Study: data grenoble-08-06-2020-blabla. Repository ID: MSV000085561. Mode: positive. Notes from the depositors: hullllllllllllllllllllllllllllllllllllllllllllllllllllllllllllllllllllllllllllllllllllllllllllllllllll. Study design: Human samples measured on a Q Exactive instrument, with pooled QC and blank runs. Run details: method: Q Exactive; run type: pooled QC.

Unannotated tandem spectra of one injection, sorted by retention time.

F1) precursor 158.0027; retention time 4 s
55.9351	15
70.9424	4
72.9377	4
78.9975	11
88.9527	2
88.9689	3
90.9481	3
97.0079	41
106.9921	25
111.9684	6
125.0025	100
125.9609	3
128.9506	8
129.9788	5
135.9451	5
146.9612	10
153.9558	6

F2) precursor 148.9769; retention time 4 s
65.0390	46
66.0126	44
69.0341	47
91.0583	50
93.0703	63
107.9065	56
113.9634	52
121.0284	100
131.0488	71
143.9256	42
148.9768	55

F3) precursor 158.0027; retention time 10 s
55.9351	14
70.9423	3
72.9376	3
78.9975	9
88.9527	3
90.9482	2
97.0078	39
106.9921	23
111.9683	7
112.0756	2
125.0024	100
125.9610	3
128.9505	8
129.9787	4
135.9451	4
146.9609	11
153.9555	6

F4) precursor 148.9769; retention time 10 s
65.0393	44
69.0337	64
71.9302	54
91.0576	100
107.0850	70
107.9058	79
121.0280	75
121.0641	96
148.9769	81

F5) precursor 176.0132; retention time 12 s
55.9351	21
72.9375	5
78.9974	10
88.9688	6
89.9402	2
90.9479	5
97.0079	35
106.9921	30
107.9508	4
120.0802	2
125.0024	100
125.9611	7
128.9506	20
130.0496	3
130.0650	6
135.9449	10
138.0348	3
146.9609	31
148.0180	2
153.9556	16
158.0027	17
158.9609	4
166.0289	4
176.0129	20

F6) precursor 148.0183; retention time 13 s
120.0442	89
120.0559	31
130.0282	100
138.0343	60
148.0179	56

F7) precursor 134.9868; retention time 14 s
55.9351	35
60.9872	2
71.9300	4
72.9377	16
78.9975	12
79.0546	5
89.9402	4
90.9480	11
93.0702	3
97.0079	100
106.9921	4
107.0492	4
107.0856	3
107.9506	5
108.9583	4
123.9450	3
125.0024	28
125.9609	10

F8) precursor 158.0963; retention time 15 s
53.0392	2
55.9351	31
70.9424	4
72.9377	9
78.9975	10
88.9526	2
88.9688	4
89.9401	2
90.9481	6
97.0079	41
106.9921	23
107.9507	3
111.9685	6
112.0760	3
125.0024	100
125.9609	7
128.9506	14
129.9783	4
135.9451	9
141.0177	3
146.9610	23
153.9557	13
158.0961	54

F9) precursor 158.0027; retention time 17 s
53.0392	3
55.9351	18
70.9424	4
72.9377	4
78.9975	11
88.9529	2
88.9687	2
90.9480	3
97.0079	42
106.9921	25
107.9504	2
111.9684	7
112.0759	2
125.0024	100
125.9612	4
128.9507	8
129.9788	5
135.9453	5
146.9610	13
153.9555	8

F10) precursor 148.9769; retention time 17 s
79.0543	48
91.0578	100
93.0371	53
93.0703	67
97.9573	43
121.0285	81
121.0643	44

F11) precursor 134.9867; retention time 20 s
55.9351	36
71.9298	4
72.9377	18
78.9975	10
79.0546	3
89.9402	2
90.9481	13
93.0701	3
97.0079	100
106.9919	4
107.0494	6
107.0856	4
107.9506	6
108.9586	6
123.9451	3
125.0024	29
125.9608	12

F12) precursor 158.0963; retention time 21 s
53.0393	4
55.9351	28
70.9424	4
71.9299	2
72.9377	7
78.9975	10
88.9526	2
88.9688	4
90.9481	6
95.0493	2
97.0079	38
106.9920	23
107.9506	4
111.9684	7
112.0756	3
125.0024	100
125.9609	6
128.9505	16
129.9789	5
135.9450	9
141.0180	3
146.9610	21
153.9555	14
158.0961	59

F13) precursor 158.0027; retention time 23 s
53.0393	3
55.9351	16
70.9422	5
72.9378	3
78.9976	10
88.9529	3
88.9687	2
90.9480	3
95.0495	2
97.0079	39
106.9921	24
111.9685	8
112.0763	3
125.0024	100
125.9612	3
128.9505	7
129.9785	6
135.9451	5
146.9611	11
153.9555	6

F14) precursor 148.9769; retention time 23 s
73.0473	59
74.9220	31
86.0031	30
89.9403	39
91.0577	100
93.0374	34
93.0702	94
121.0284	52
141.1005	31
148.9766	37

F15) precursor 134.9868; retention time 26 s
55.9351	34
60.9872	3
71.9299	4
72.9377	14
78.9976	12
79.0547	4
89.9403	3
90.9480	13
93.0703	3
97.0079	100
105.9350	3
106.9920	6
107.0490	4
107.0857	3
107.9509	4
108.9583	4
123.9456	3
125.0024	29
125.9609	10

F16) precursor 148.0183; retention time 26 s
92.0495	53
120.0444	50
122.1321	45
130.0284	100
138.0333	55

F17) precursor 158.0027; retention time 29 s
53.0393	3
54.9476	2
55.9351	17
70.9423	4
72.9376	5
78.9974	10
88.9528	3
88.9690	2
90.9484	4
95.0495	2
97.0079	43
106.9921	25
111.9684	8
112.0762	3
125.0024	100
125.9612	4
128.9507	10
129.9788	5
135.9451	6
146.9611	15
153.9556	7

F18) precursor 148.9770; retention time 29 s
53.9499	38
69.0341	44
84.9600	87
91.0582	99
93.0375	41
93.0702	72
103.0542	60
107.0862	38
121.0285	100

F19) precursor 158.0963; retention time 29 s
53.0393	4
54.9475	2
55.9351	35
70.9424	4
72.9377	11
78.9975	11
88.9528	3
88.9687	5
89.9401	3
90.9480	6
95.0495	3
97.0079	43
106.9921	22
107.9506	3
108.9585	2
111.9685	8
112.0757	3
123.9453	2
125.0024	100
125.9610	7
128.9505	19
129.9784	6
135.9452	9
141.0000	3
141.0178	3
146.9610	26
153.9557	15
158.0961	71

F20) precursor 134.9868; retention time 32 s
55.9351	31
60.9871	3
71.9299	3
72.9377	14
78.9975	11
89.9404	2
90.9480	14
93.0701	3
97.0079	100
106.9926	4
107.0492	4
107.9507	4
108.9583	4
123.9452	3
125.0025	29
125.9609	11

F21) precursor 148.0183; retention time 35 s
90.0105	42
91.0087	39
92.0495	43
122.9859	41
130.0286	100
138.0343	50

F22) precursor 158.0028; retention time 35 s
53.0394	4
54.9475	3
55.9351	15
70.9424	4
72.9377	4
78.9975	9
88.9527	3
88.9688	2
90.9479	3
95.0493	4
95.0860	2
97.0079	38
106.9921	20
111.9686	7
112.0757	4
125.0025	100
125.9608	3
128.9507	7
129.9785	4
135.9452	6
141.0002	3
146.9610	10
153.9556	7

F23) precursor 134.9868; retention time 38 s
55.9351	32
60.9872	3
71.9299	4
72.9377	13
78.9975	13
79.0548	3
89.9403	3
90.9481	13
97.0079	100
106.9922	5
107.0493	4
107.9507	4
108.9584	4
123.9456	3
125.0025	28
125.9609	10

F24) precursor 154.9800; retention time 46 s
98.0180	5
126.8504	5
137.0685	17
138.0522	100

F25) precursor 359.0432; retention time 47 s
62.9825	10
80.9482	1
96.9221	30
98.9193	1
106.9508	2
112.8959	7
114.8933	6
132.0029	7
134.0184	2
138.0523	2
146.0188	3
160.0340	1
171.9953	1
175.0455	1
178.0078	1
186.9113	1
189.0613	2
199.9902	9
203.0759	1
204.0239	6
222.8673	2
226.0058	2
232.8960	13
241.0168	1
242.9256	1
243.0318	2
255.0323	4
257.0479	3
269.0478	27
271.0637	1
283.0263	1
287.0582	5
301.0376	8
312.8557	1
315.0536	2
359.0428	100

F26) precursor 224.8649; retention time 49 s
62.9824	5
80.9483	3
96.9221	27
98.9193	33
104.9925	100
116.9924	16
135.0027	9
165.0132	4

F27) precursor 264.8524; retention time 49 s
56.9654	2
80.9483	100
82.9453	3
84.9115	3
84.9601	11
90.9770	3
98.9756	74
112.8958	6
116.9859	34
134.9963	9
138.9061	5
144.9805	22
158.9962	36
162.9910	28
177.0067	28
181.0015	3
191.0399	7
196.8643	4
205.0015	15
206.8935	6
207.0138	18
219.0175	4
223.0118	10

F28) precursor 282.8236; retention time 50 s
56.9657	3
73.0289	4
80.9482	10
82.9453	3
84.9601	15
85.0287	4
96.9221	34
98.9193	21
98.9756	100
102.9705	3
104.9924	10
114.8931	3
116.9859	52
134.9962	18
143.0187	4
144.9805	33
158.9961	57
161.0295	3
162.0448	2
162.9506	4
162.9911	47
164.9300	14
177.0067	51
181.0015	4
183.0494	5
192.0550	8
193.0546	2
205.0015	31
207.0142	5
219.0171	8
223.0115	21
265.0223	68

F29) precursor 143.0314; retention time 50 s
72.0815	13
82.9452	7
83.0221	6
110.0997	2
124.9374	4
143.0326	100

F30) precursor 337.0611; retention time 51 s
61.9743	1
62.9824	3
72.0812	1
77.9694	1
80.9482	1
96.9219	1
98.9193	1
103.9848	1
120.0033	1
132.0029	10
134.0186	1
138.0524	4
146.0185	4
156.8774	1
160.0342	1
164.0290	2
175.0450	4
178.0081	3
182.0420	1
189.0610	1
190.0077	1
203.0761	6
204.0241	14
216.8882	1
217.0553	3
219.0264	2
221.0499	1
221.0866	2
233.0498	3
235.0653	1
247.0652	3
261.0454	3
279.0270	1
279.0555	9
293.0724	1
337.0609	100
